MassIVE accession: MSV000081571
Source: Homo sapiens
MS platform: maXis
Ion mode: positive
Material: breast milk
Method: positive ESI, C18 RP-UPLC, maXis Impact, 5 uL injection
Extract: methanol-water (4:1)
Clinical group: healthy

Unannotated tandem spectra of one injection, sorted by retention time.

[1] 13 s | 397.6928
strong (>30%): 253.0392
medium (5-30%): 202.0218 187.0165 178.0102 181.0181 254.0396 232.0401 160.0098 208.0253 167.0144 212.0299 182.0213 151.0076 193.0143 194.0198 190.0267 172.0105 196.0296 220.0347 191.0242 211.0320 233.0330

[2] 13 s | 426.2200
strong (>30%): 279.0381 261.0281
medium (5-30%): 237.0289 170.9959 189.0067 219.0173 245.0479 177.0060 201.0055 185.0117 183.0488 195.0162 263.0591 174.0448 203.0232 194.9969 280.0442 213.0089 262.0316 161.0125 158.9981 143.0012

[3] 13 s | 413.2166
strong (>30%): 245.0497 263.0617
medium (5-30%): 203.0393 264.0617 247.0502 161.0275 187.0445 246.0553 185.0270 143.0194 197.0281 169.0370 215.0431 198.1113 119.0214 305.0749 189.0441 179.0196 265.0621 188.0472 233.0573 227.0386

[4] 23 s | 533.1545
strong (>30%): 362.0965 272.0648 353.0916 191.0382
medium (5-30%): 263.0590 200.0442 281.0710 321.0493 182.0323 344.0860 279.0379 363.0953 261.0277 381.0706
weak (<5%): 363.0554 323.0791 354.0911 332.0868 251.0574 364.0954 242.0529 209.0461

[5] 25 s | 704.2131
strong (>30%): 365.1053 362.0966
medium (5-30%): 163.0602 353.0904 366.1100
weak (<5%): 145.0502 325.1130 363.0986 272.0659 281.0705

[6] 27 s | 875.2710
strong (>30%): 362.0963
medium (5-30%): 533.1568 363.1008 533.6552
weak (<5%): 353.0914 364.0957

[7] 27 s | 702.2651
strong (>30%): 362.0963 163.0604
medium (5-30%): 325.1129 145.0498 353.0911 272.0644 365.1060 281.0716 343.1247
weak (<5%): 363.0981 127.0377 344.0885 191.0367 263.0618 164.0660 200.0420 91.0397

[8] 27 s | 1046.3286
strong (>30%): 362.0967 533.1543
medium (5-30%): 533.6531 365.1038 363.0985 534.1580 325.1130
weak (<5%): 364.1002 343.1237 163.0593 534.6603 366.1391

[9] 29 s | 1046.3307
strong (>30%): 362.0964 533.1540
medium (5-30%): 533.6567 365.1052 363.1004 534.1574 325.1100
weak (<5%): 364.0956 343.1219 163.0599 366.1417

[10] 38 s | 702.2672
strong (>30%): 362.0955 163.0602
medium (5-30%): 325.1127 353.0909 365.1067 145.0506 272.0643 363.1001 281.0681 343.1202
weak (<5%): 127.0402 344.0840 263.0602 164.0628 321.0448 200.0448 327.1176

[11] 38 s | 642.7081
strong (>30%): 362.0963 353.0909
medium (5-30%): 272.0667 301.1024 344.0730 279.0400 321.0514 281.0688 189.0159 301.1362
weak (<5%): 323.0869 261.0295 241.0270 263.0584 346.0833 354.0964 431.0894 274.0957 196.0651 167.0279 191.0391 202.1003

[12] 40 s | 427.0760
strong (>30%): 279.0378 261.0284
medium (5-30%): 170.9957 237.0279 177.0051 213.0042 201.0086 189.0126 124.9916 179.0245 297.0488 203.0208 280.0482 194.9945 109.0306 408.1108 173.0413 272.0677 219.0230 201.0893 266.9819 147.0070

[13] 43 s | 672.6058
strong (>30%): 362.0967 353.0958
medium (5-30%): 281.0665 200.0451 182.0304 263.0610 191.0395 321.0464 622.0247 363.0976 251.0635 272.0648 274.0244 484.1060 483.1014 365.1007 344.0988 99.0453 91.0409 261.0311 323.0824 405.0874

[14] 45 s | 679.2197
strong (>30%): 365.1059
medium (5-30%): 337.1110 366.1103
weak (<5%): 362.0965 622.0292 261.0461 366.9803 365.2269 276.0688 97.0296 149.0737 483.0979 513.0756 315.1370 518.9177 553.4654 229.0027 276.9985 398.1525

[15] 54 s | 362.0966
strong (>30%): 191.0392 261.0316 145.0495 201.0098 219.0191 173.0264 177.0014 279.0422
medium (5-30%): 159.0013 281.0787 237.0320 189.0040 293.0710 128.0145 200.0432 165.0159 263.0534 152.0237 347.0874 305.0798 81.0326 119.0126

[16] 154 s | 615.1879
strong (>30%): 337.1037
medium (5-30%): 338.1063 301.0687
weak (<5%): 302.0782 261.0280 233.0223

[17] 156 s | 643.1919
strong (>30%): 365.1063
medium (5-30%): 366.1039 279.0418 279.0889 324.0573 529.0204 495.9403 386.9966 631.1572 371.0847 425.9406
weak (<5%): 487.9695 614.1326 367.1147 505.0408 423.5139 245.0573 288.8409 323.0508 602.0151 399.0828 268.9940

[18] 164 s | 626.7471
strong (>30%): 624.0358 623.0355
medium (5-30%): 625.0369 542.0104 416.9980 333.9557 215.1439 286.1081 365.1055 310.9361 622.0220 476.9969 577.7620 560.0521 396.9151 130.0891 504.7348 541.0018 353.9613 110.0703 415.9904 173.1378

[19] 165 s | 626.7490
strong (>30%): 624.0333 623.0313
medium (5-30%): 542.0106 541.0087 622.0313 625.0444 245.9522 286.1078 477.9945 248.9131 477.0016 84.0488
weak (<5%): 439.3826 157.0581 173.1258 558.0342 195.9581 309.9548 332.9632 291.9450 440.9809 464.0263

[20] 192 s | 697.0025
strong (>30%): 310.1750 540.2679 129.1031 629.3220 217.0812 173.1301 231.0962 630.3398
medium (5-30%): 189.0904 387.2007 136.0765 147.1108 213.0815 500.2937 653.3589 449.7360 688.3657 458.7460 102.0566 689.3590 84.0821 286.1083

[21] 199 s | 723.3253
strong (>30%): 183.1496 310.1758 716.3556 540.2679 136.0764 211.1453 576.2612 175.1176 112.0878 692.7230 356.1568
medium (5-30%): 694.2923 591.2775 576.5989 575.9297 693.8054 129.1036 588.3488 382.2566 272.1292 102.0537 688.3698

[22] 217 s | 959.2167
strong (>30%): 286.1754
medium (5-30%): 211.1433 183.1501 287.1785 858.9100
weak (<5%): 385.2416 212.1461 189.1213 288.1825 859.3975 215.1343 184.1514 787.6115 858.3901

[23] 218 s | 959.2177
strong (>30%): 286.1762
medium (5-30%): 211.1434 183.1503 287.1797 189.1238 858.9046
weak (<5%): 171.1142 212.1475 858.4010 830.3737 302.1730 880.4896 912.4340 143.1161 826.1229

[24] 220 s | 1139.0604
strong (>30%): 286.1759
medium (5-30%): 287.1845 211.1454 1139.0520 183.1502 820.3049 1042.7491 1066.1244 1067.5363 1060.0261 1067.2692 385.2436 780.0387 365.0974 1068.0253 741.0665 1040.4764 856.8271 920.8076 1058.2743 1074.5497 240.1365

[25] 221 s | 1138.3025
strong (>30%): 286.1771
medium (5-30%): 287.1770 1138.3143 183.1501 211.1421 189.1253 1038.4840 332.1887 365.0986 197.1285 184.1550 1057.2747 1067.2625
weak (<5%): 984.6649 233.1649 366.1092 303.1355 1009.9661 138.0540 1038.2860 168.0659 867.5693

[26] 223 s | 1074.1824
strong (>30%): 286.1761
medium (5-30%): 287.1837 979.1176 211.1463 183.1513 945.7827 896.0669 939.7831 845.7336 138.0539 978.7935 940.4223 886.6693 86.0981 288.1712
weak (<5%): 212.1519 644.3502 622.0156 190.1184 686.4042 587.2246 812.3593

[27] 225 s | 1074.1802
strong (>30%): 286.1753 211.1436 183.1515
medium (5-30%): 287.1765 979.1169 189.1222 212.1450 168.0682 138.0529 385.2435 846.0525 1074.1863 813.0484 946.8014 980.1170 604.2261 1062.1792 244.0935 827.3845 703.3206
weak (<5%): 902.4169 946.1284

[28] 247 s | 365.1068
strong (>30%): 365.1069
medium (5-30%): 305.0821 121.0065 196.9218 347.0873 334.8675 271.9463 264.9996 243.1068 219.9052 201.0120 194.9482 134.0114 132.9777 207.0278 84.9589 274.9312 328.0509
weak (<5%): 163.0274 174.9981

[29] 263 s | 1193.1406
strong (>30%): 366.1372 204.0888
medium (5-30%): 138.0543 325.1822 168.0652 367.1392 396.2273 325.2243 832.7590 862.4524 837.3591 138.1284 169.0760 215.1667 326.1906 1106.5236 990.3058 1174.9781 281.1288 876.2787 1179.8885 834.9131

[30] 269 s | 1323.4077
strong (>30%): 1323.4059 366.1392 608.3724 325.1865 204.0861 424.2552
medium (5-30%): 721.4584 197.1267 464.2274 622.3932 1184.9919 138.0554 139.0597 578.3207 834.5570 509.3007 277.1028 296.1961 169.1308 1143.6472 396.2296 1254.7026

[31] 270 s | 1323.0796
strong (>30%): 1323.0679 138.0580 495.2883 366.1387 168.0648 197.1253 862.4846 424.2505 110.0720
medium (5-30%): 1221.3767 365.1057 509.3058 396.2198 721.4528 211.1433 608.3907 608.3666 186.0746 736.4822 415.2491 296.1923 449.2383

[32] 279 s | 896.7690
strong (>30%): 226.1178 211.1442 198.1234 183.1495 340.1686 245.1302 268.1653 473.2456
medium (5-30%): 318.1448 120.0821 136.0766 233.1287 367.2322 217.1355 169.0963 410.2381 344.1970 115.0875 227.1020 282.1807 437.2192 261.1216

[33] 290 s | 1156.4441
strong (>30%): 226.1195 211.1438 183.1484 268.1668 244.1643 318.1457 453.2466 198.1246 410.2378 473.2382 584.8087 584.3099
medium (5-30%): 261.1224 480.3214 436.2521 340.1839 344.1948 245.1284 578.2949 217.1355 682.8734 233.1287

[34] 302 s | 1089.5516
strong (>30%): 226.1174 183.1486
medium (5-30%): 211.1443 436.2540 323.1707 268.1656 198.1269 340.1624 169.1343 470.2419 410.2431 453.2489 473.2385 776.4598 233.1279 318.1458 480.3165 624.3706 354.1819 339.2027 324.2277 327.1654

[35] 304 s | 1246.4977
strong (>30%): 226.1185 211.1428 183.1487 436.2560 410.2399 268.1675 453.2450 1059.6349
medium (5-30%): 327.1644 1143.6406 129.1017 245.1289 408.2601 226.1548 480.3200 473.2353 286.1697 470.2466 261.1199 325.1885 566.3314 578.3238

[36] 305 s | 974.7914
strong (>30%): 226.1194 183.1484 211.1433
medium (5-30%): 110.0723 245.1295 227.1115 436.2516 453.2498 598.3059 198.1245 268.1626 323.1733 354.1757 197.1276 169.1346 511.2856 624.3684 340.1643 217.1346 470.2404 578.2990 698.3580

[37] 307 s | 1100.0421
strong (>30%): 226.1185 211.1449 183.1464 323.1715 436.2544 245.1299 198.1209
medium (5-30%): 410.2396 233.1297 226.1521 624.3719 354.1753 598.2910 340.1668 227.1244 487.2792 199.1051 339.2005 280.1644 309.1552 327.1695 197.1279

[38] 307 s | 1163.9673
strong (>30%): 226.1181 211.1437 436.2594 183.1505
medium (5-30%): 323.1754 198.1237 354.1770 598.2979 1143.6465 227.1226 226.1541 440.2516 339.2015 862.4744 367.2408 470.2468 624.3774 422.2395 566.3352 511.2787 356.1885 697.3756

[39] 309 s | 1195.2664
strong (>30%): 226.1178 183.1488 286.1391 436.2498 268.1304 381.2133 211.1450 399.2226 323.1723
medium (5-30%): 511.2846 1059.6251 327.1661 624.3741 598.3071 371.2294 862.4744 470.2473 946.5359 453.2457 1060.6168 507.2219 408.2610

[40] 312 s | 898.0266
strong (>30%): 226.1192 183.1501 211.1452 198.1230
medium (5-30%): 340.1613 101.0720 323.1678 327.1630 226.1558 436.2523 245.1286 624.3717 354.1788 340.1894 86.0977 453.2419 136.0783 318.1388 698.3482 578.2895 110.0722 215.1387

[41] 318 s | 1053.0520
strong (>30%): 226.1187 211.1429 183.1488
medium (5-30%): 453.2450 354.1732 410.2401 624.3720 198.1262 323.1762 598.3011 436.2550 511.2821 324.2224 217.1349 86.0972 245.1285 729.4131 322.1768 452.2828 677.3903 181.0962 305.1577

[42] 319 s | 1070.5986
strong (>30%): 226.1186 211.1455 183.1486
medium (5-30%): 436.2518 354.1757 198.1241 453.2445 598.2995 169.1335 226.1535 323.1709 340.1614 624.3737 327.1613 212.1466 339.2058 245.1287 252.1098 410.2439 511.2862 697.3770 217.1337

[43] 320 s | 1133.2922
strong (>30%): 226.1203 183.1468 436.2541 268.1664 211.1423
medium (5-30%): 410.2426 198.1218 197.1310 227.1174 136.0753 323.1712 473.2383 339.2442 226.1522 212.1519 697.3735 270.1789 578.3040 354.1766 245.1307 340.1606 566.3207

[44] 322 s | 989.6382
strong (>30%): 226.1179 211.1443 183.1481 436.2550 323.1707
medium (5-30%): 280.1633 169.1331 198.1252 507.2301 226.1551 604.3336 354.1844 197.1306 624.3729 199.1084 327.1660 181.0972 115.0844 227.1245 663.4189 438.3046 298.1728

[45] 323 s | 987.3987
strong (>30%): 226.1202 183.1481 211.1428 354.1835 436.2535 339.2010
medium (5-30%): 101.0737 624.3693 552.3144 260.1053 245.1304 233.1281 325.1929 473.2405 946.5394 604.3334 159.0903 198.1219 640.3846 407.2357 323.1714 280.1659

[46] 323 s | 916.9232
strong (>30%): 226.1193 183.1482 211.1449
medium (5-30%): 354.1786 198.1215 624.3663 129.1044 453.2514 640.3699 159.0934 169.1367 598.3141 217.1337 212.1452 323.1760 339.2034 226.1578 257.1225 666.3517 298.1763 464.2235 227.1199

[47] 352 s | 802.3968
strong (>30%): 337.2724 338.2764
medium (5-30%): 220.0358 556.3024 95.0852 466.1227
weak (<5%): 448.1198 604.3361 316.1753 766.3763 622.0136 444.9634 362.0944 164.0246 286.0712 622.5392 188.0966 471.0736 250.0421 557.3075 184.0702 211.0016

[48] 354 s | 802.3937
strong (>30%): 337.2732 338.2782 220.0368
medium (5-30%): 226.1144 261.1305 437.1978 380.1212 167.1230 184.0778 491.0215 563.1389 244.1078 136.0860 489.3105 391.0392 668.9640 229.0759 221.0891 342.3296 513.7742 217.1406 556.3007

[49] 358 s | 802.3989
strong (>30%): 337.2751 556.3017
medium (5-30%): 152.0711 557.3118 538.2936 338.2792 140.0689 586.3152 170.0796 188.0897 134.0619 604.3287 478.2944 539.2881 802.4060 605.3237 220.0428 110.0594 339.2813
weak (<5%): 151.1472 122.0604 342.1141

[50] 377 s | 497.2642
strong (>30%): 457.2323 473.1987 337.2733
medium (5-30%): 455.1866 474.2119 377.2663 439.2187 228.9803 337.2073 456.1947 194.9999 355.2211 359.2522 475.1973 192.9556 119.0849 136.9348 210.9651
weak (<5%): 176.9950 338.2743 374.0611 288.8666

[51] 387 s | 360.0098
strong (>30%): 275.1531 293.1594
medium (5-30%): 257.1363 311.1730 239.1317 276.1627 258.1516 259.1485 310.9890 177.0120 133.0246 282.9993 341.2401 292.9176 240.1337 271.9922 351.0174 127.9781 105.0305 182.0083 215.9930 234.9667

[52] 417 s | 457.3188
strong (>30%): 275.1534 293.1620
medium (5-30%): 257.1409 276.1552 258.1474 294.1677 239.1317
weak (<5%): 277.1601 311.1721 295.1709 328.9753 278.1876 277.1893 252.8956 189.0247 342.2072 280.8552 437.2246

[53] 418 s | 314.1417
strong (>30%): 275.1516 293.1612 257.1442
medium (5-30%): 149.0625 239.1338 276.1587 84.9622 105.0342 311.1652 271.0998 219.0230 234.9577 125.9792 241.1701 101.9545 254.1050 219.1748 205.0720 241.9458 269.0800 165.0384 179.0554

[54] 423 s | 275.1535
strong (>30%): 275.1544
medium (5-30%): 257.1412 239.1278 240.1362 214.1295 165.0055 197.0952 166.8931 217.1013 273.1765 90.9025 202.8785 224.9413 206.0727 216.0875 106.0863 165.0485 243.1256 218.0764

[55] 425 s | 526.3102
strong (>30%): 341.3051 184.0738 465.2341
medium (5-30%): 354.3100 342.3074 355.3088 167.9740 173.0196 106.0495 337.1100 98.9832 466.2301 483.2396 180.9789 304.1916 184.9459 372.8932 325.1722
weak (<5%): 296.9944 467.2367 155.0088 108.9608

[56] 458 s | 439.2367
strong (>30%): 337.2054 319.1941 355.2164 338.2064
medium (5-30%): 356.2190 340.3194 393.2294 98.9776 97.0300 109.0959 203.0231 138.0228
weak (<5%): 142.0636 339.2120 89.0588 358.1291 315.8033 354.8808 167.0199 367.1948 235.0963 398.1094

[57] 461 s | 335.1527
strong (>30%): 317.1780
medium (5-30%): 174.9901 318.1877 131.0013 140.9911 333.1565 193.0386 201.0016 149.0106 178.9790 153.9923 184.9875 186.9950 165.0072 213.0343 155.9873 122.9706 157.0152 110.9760 136.9892 170.9952 301.2014

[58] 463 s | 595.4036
strong (>30%): 335.1913 317.1817
medium (5-30%): 336.1899 318.1863 353.2022 301.1430 547.3605
weak (<5%): 187.0291 426.3272 516.9128 366.1721 233.0794 169.0524 333.1439 168.0417 220.0286 485.1447 593.5012 283.1352 434.1867 488.0791 236.0288

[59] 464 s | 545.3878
strong (>30%): 335.1891 317.1796 336.1938
medium (5-30%): 318.1803 140.0664 337.1998 353.2109
weak (<5%): 229.1727 115.9653 261.2186 339.2163 223.0298 323.1944 269.0304 371.1855 161.0446 228.1409 251.0224 378.2830

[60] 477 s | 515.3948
strong (>30%): 223.0503 331.2124 231.1430 350.2571 350.7571 387.2407 167.0220 405.2544 112.0265
medium (5-30%): 313.2039 149.0127 349.2263 388.2437 295.1918 332.2157 313.2721 240.1467 123.1198 121.0363 110.1090 353.2769 352.2567

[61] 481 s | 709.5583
strong (>30%): 353.2655 379.2813 184.0732
medium (5-30%): 354.2709 380.2852
weak (<5%): 369.1871 367.0789 136.9971 143.0095 381.2886 344.1922 457.7075 207.0706 349.2083 186.9454 379.4593 226.9536 341.7698 622.0305 179.0405 124.9999 137.0952

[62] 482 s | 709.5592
strong (>30%): 353.2641 379.2819 184.0744
medium (5-30%): 380.2847 354.2692
weak (<5%): 125.0010 337.1067 379.1470 191.1404 209.1178 706.5216 552.2493 427.2655 240.1042 376.7790 416.2253 337.2016 595.4560 186.0766 338.2158 375.7319 499.8413

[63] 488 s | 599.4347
strong (>30%): 337.2038 319.1934
medium (5-30%): 355.2172 338.2080 320.1997
weak (<5%): 321.2310 339.2130 340.2443 356.2228
